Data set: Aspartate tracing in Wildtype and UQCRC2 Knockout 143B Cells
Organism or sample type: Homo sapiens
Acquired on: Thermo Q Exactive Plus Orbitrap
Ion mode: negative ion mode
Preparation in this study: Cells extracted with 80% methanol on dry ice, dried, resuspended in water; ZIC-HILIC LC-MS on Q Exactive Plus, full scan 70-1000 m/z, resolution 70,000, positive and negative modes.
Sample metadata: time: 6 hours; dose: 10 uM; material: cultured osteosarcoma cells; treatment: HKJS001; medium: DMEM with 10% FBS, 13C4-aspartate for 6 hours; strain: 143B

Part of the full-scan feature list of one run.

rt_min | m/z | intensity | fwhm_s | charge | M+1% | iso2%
12.09 | 97.064 | 2.9e4 | 18 | - | - | -
12.09 | 107.043 | 2.8e4 | 7 | - | - | -
12.09 | 124.050 | 2.6e4 | 7 | - | - | -
12.09 | 138.946 | 2.5e4 | 26 | - | - | -
12.10 | 579.027 | 6.9e4 | 15 | 1 | 29 | -
12.12 | 136.050 | 5.6e4 | 15 | - | - | -
12.12 | 122.035 | 4.6e4 | 7 | - | - | -
12.12 | 193.025 | 3.6e4 | 9 | - | - | -
12.12 | 132.899 | 3.5e4 | 36 | - | - | -
12.12 | 133.051 | 3.5e4 | 9 | - | - | -
12.12 | 123.080 | 3.3e4 | 16 | - | - | -
12.12 | 122.043 | 2.7e4 | 20 | - | - | -
12.12 | 97.039 | 2.6e4 | 7 | - | - | -
12.12 | 105.044 | 2.5e4 | 9 | - | - | -
12.12 | 110.035 | 2.4e4 | 6 | - | - | -
12.14 | 216.853 | 1.8e5 | 53 | - | - | -
12.14 | 294.831 | 1.4e5 | 50 | - | - | -
12.14 | 521.983 | 6.5e4 | 26 | 1 | 15 | -
12.14 | 157.115 | 6.2e4 | 18 | - | - | -
12.14 | 156.138 | 2.7e4 | 6 | - | - | -
12.14 | 214.858 | 2.4e4 | 12 | - | - | -
12.14 | 214.189 | 2.3e4 | 6 | - | - | -
12.14 | 139.039 | 2.3e4 | 13 | - | - | -
12.17 | 125.898 | 4.9e4 | 7 | - | - | -
12.17 | 197.154 | 3.5e4 | 150 | - | - | -
12.17 | 183.065 | 3.4e4 | 13 | - | - | -
12.19 | 350.860 | 5.7e4 | 90 | - | - | -
12.19 | 295.831 | 5.5e4 | 26 | - | - | -
12.19 | 164.107 | 2.7e4 | 15 | - | - | -
12.19 | 105.018 | 2.7e4 | 19 | - | - | -
12.19 | 351.860 | 2.5e4 | 25 | - | - | -
12.21 | 136.890 | 2.1e5 | 70 | - | - | -
12.21 | 77.968 | 3.5e4 | 54 | - | - | -
12.21 | 177.902 | 2.6e4 | 41 | - | - | -
12.21 | 84.008 | 2.3e4 | 6 | - | - | -
12.24 | 217.853 | 5.3e4 | 31 | - | - | -
12.24 | 150.066 | 3.6e4 | 10 | - | - | -
12.24 | 81.044 | 3.6e4 | 18 | - | - | -
12.24 | 195.138 | 3.5e4 | 13 | - | - | -
12.26 | 80.964 | 1.1e5 | 117 | - | - | -
